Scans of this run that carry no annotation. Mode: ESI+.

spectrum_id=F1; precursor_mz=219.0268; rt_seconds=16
#	m/z	Height
1	80.947	17
2	82.949	15
3	90.977	9
4	106.953	5
5	149.993	55
6	151.938	10
7	159.047	10
8	177.058	14
9	219.027	100

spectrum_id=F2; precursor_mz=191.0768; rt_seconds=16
#	m/z	Height
1	80.945	8
2	122.922	65
3	123.929	6
4	124.918	8
5	132.984	7
6	134.015	11
7	174.015	8
8	187.983	7
9	191.076	100

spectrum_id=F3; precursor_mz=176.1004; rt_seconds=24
#	m/z	Height
1	84.044	13
2	85.047	5
3	102.052	4
4	113.070	15
5	115.085	4
6	116.069	4
7	118.085	13
8	129.066	9
9	129.101	17
10	130.051	35
11	130.085	25
12	131.080	7
13	158.089	9
14	159.075	98
15	160.079	10
16	176.097	100

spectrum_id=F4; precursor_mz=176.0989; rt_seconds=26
#	m/z	Height
1	84.042	29
2	86.061	5
3	97.114	4
4	113.068	16
5	114.076	4
6	116.071	9
7	118.082	8
8	129.101	6
9	130.048	29
10	130.086	24
11	130.104	8
12	153.934	6
13	157.097	4
14	158.077	4
15	159.076	100
16	160.077	6
17	160.094	8

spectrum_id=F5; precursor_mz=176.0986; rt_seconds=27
#	m/z	Height
1	84.043	20
2	113.072	5
3	115.085	8
4	116.990	4
5	118.084	14
6	121.007	5
7	128.054	4
8	129.102	7
9	130.050	32
10	130.086	34
11	134.041	10
12	149.011	5
13	158.081	9
14	159.076	100
15	160.084	5
16	165.008	4
17	167.021	10
18	176.100	57

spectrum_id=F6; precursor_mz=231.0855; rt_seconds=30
#	m/z	Height
1	86.094	16
2	87.051	7
3	100.072	10
4	127.086	12
5	130.964	7
6	132.100	31
7	141.000	6
8	158.080	8
9	168.107	6
10	177.124	6
11	187.077	7
12	187.113	6
13	191.030	9
14	192.107	9
15	201.106	6
16	209.135	9
17	215.106	13
18	231.089	100

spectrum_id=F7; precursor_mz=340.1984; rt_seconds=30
#	m/z	Height
1	86.095	14
2	93.039	4
3	116.072	4
4	132.059	6
5	132.101	100
6	133.105	9
7	136.074	5
8	159.028	15
9	274.094	6
10	302.125	5
11	326.118	4

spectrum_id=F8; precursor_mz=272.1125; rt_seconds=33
#	m/z	Height
1	100.022	12
2	126.021	7
3	128.051	8
4	129.104	8
5	130.056	8
6	137.045	20
7	159.035	16
8	193.005	11
9	200.103	10
10	202.010	10
11	204.151	12
12	208.113	8
13	233.034	9
14	245.204	8
15	247.980	20
16	250.040	15
17	270.234	8
18	272.112	100

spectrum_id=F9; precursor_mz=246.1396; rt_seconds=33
#	m/z	Height
1	85.027	13
2	86.085	11
3	98.975	12
4	100.075	10
5	116.069	18
6	133.059	21
7	149.004	13
8	176.022	12
9	182.114	19
10	183.112	13
11	186.036	11
12	200.128	32
13	204.024	21
14	227.108	13
15	228.127	54
16	229.120	60
17	231.095	12
18	246.141	100

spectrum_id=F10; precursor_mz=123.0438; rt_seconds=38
#	m/z	Height
1	81.072	12
2	95.050	4
3	101.009	8
4	123.042	100

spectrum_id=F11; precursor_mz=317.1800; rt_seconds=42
#	m/z	Height
1	116.068	69
2	118.090	93
3	129.103	68
4	143.120	96
5	145.064	51
6	154.035	49
7	186.118	70
8	196.091	76
9	197.985	52
10	205.082	54
11	236.121	55
12	241.097	51
13	251.118	77
14	253.050	56
15	297.114	100
16	298.134	62
17	299.170	92
18	302.125	59

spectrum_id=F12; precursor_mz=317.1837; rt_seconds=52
#	m/z	Height
1	89.066	41
2	116.071	63
3	117.099	40
4	130.044	41
5	135.030	65
6	143.117	75
7	155.083	44
8	166.047	43
9	171.124	55
10	196.096	63
11	208.992	44
12	213.166	72
13	217.117	71
14	243.132	63
15	255.127	53
16	296.076	41
17	298.147	47
18	315.177	100

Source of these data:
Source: Mus musculus
Instrument: maXis
Study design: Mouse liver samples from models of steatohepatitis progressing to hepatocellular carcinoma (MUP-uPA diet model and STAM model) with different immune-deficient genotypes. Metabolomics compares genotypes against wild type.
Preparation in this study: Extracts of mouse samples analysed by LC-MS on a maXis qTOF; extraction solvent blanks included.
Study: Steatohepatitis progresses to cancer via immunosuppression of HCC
